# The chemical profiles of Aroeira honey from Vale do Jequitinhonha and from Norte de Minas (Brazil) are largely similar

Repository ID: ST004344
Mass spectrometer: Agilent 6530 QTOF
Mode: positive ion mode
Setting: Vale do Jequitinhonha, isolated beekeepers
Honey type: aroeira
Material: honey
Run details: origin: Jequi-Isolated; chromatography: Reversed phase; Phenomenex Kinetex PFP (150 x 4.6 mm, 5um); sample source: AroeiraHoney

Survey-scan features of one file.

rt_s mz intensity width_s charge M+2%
685 177.994 1.7e3 4 - -
685 178.999 1.5e3 4 - -
685 307.111 1.3e3 5 - -
685 382.148 1.2e3 23 - -
685 450.215 1.2e3 7 - -
685 414.270 1.1e3 7 - -
685 317.157 9.8e2 5 - -
685 425.169 9.8e2 5 - -
685 287.017 8.5e2 5 - -
685 441.298 8.5e2 12 - -
685 265.097 3.0e3 6 - -
685 488.271 1.8e3 4 - -
685 205.085 1.6e3 7 - -
685 235.098 1.4e3 5 - -
685 393.188 1.3e3 4 - -
685 313.176 1.1e3 20 - -
685 379.285 8.6e2 7 - -
686 383.196 1.7e3 4 - -
686 174.092 1.5e3 4 - -
686 352.097 1.5e3 19 - -
686 227.062 1.1e3 3 - -
686 273.101 1.0e3 3 - -
686 225.109 9.2e2 4 - -
686 144.104 8.9e2 9 - -
686 297.126 8.7e2 5 - -
686 134.098 8.4e2 11 - -
686 371.169 1.5e3 4 - -
686 198.127 1.4e3 27 - -
686 150.113 1.2e3 3 - -
686 151.075 9.3e2 3 - -
686 299.087 9.2e2 3 - -
687 128.954 1.4e3 14 - -
687 316.159 1.1e3 8 - -
687 167.037 1.1e3 15 - -
687 348.123 1.7e3 17 - -
687 151.034 1.0e3 7 - -
688 350.102 1.4e3 7 - -
688 149.116 1.0e3 12 - -
688 239.126 1.0e3 10 - -
688 271.111 1.0e3 6 - -
688 391.283 1.0e3 4 - -
688 114.954 9.1e2 14 - -
688 245.083 9.1e2 3 - -
688 273.173 1.9e3 5 - -
688 163.075 1.8e3 9 - -
688 217.108 1.4e3 10 - -
688 365.110 1.4e3 10 - -
688 164.930 9.8e2 8 - -
688 334.157 9.0e2 3 - -
689 144.044 1.6e3 5 - -
689 348.120 1.5e3 4 - -
689 395.202 1.3e3 8 - -
689 230.012 1.3e3 4 - -
689 155.108 1.2e3 6 - -
689 165.091 9.3e2 8 - -
689 284.150 8.2e2 3 - -
689 265.026 1.1e3 5 - -
689 443.803 9.5e2 8 - -
690 198.129 1.4e3 16 - -
690 308.091 1.4e3 16 - -
690 172.039 1.4e3 10 - -
690 105.034 1.2e3 8 - -
690 261.046 8.2e2 10 - -
690 147.043 1.1e3 8 - -
690 924.015 9.6e2 7 - -
691 185.115 1.6e3 5 - -
691 348.084 1.5e3 6 - -
691 127.072 1.1e3 12 - -
691 207.101 9.2e2 7 - -
691 352.102 1.8e3 7 - -
691 195.101 1.3e3 7 - -
691 111.093 1.2e3 7 - -
691 381.187 1.1e3 5 - -
691 745.419 8.9e2 3 - -
692 331.106 2.8e3 7 - -
692 171.149 2.8e3 5 - -
692 384.202 2.6e3 6 2 -
692 410.171 1.3e3 4 - -
692 321.130 9.8e2 3 - -
692 315.155 2.9e3 8 - -
692 329.170 2.6e3 11 1 -
692 235.094 1.9e3 7 - -
692 282.113 1.7e3 4 - -
692 268.131 1.6e3 3 - -
692 280.133 1.5e3 6 - -
692 253.143 1.2e3 11 - -
692 382.151 1.1e3 3 - -
692 309.058 1.1e3 6 - -
692 295.114 9.0e2 11 - -
693 240.139 2.6e3 8 - -
693 252.109 2.0e3 4 - -
693 389.112 1.5e3 5 - -
693 441.298 1.2e3 5 - -
693 339.231 1.2e3 4 - -
693 270.123 1.1e3 4 - -
693 281.137 9.7e2 3 - -
693 228.103 9.7e2 4 - -
693 439.161 9.1e2 5 - -
693 325.036 2.9e3 6 - -
693 153.022 2.6e3 6 - -
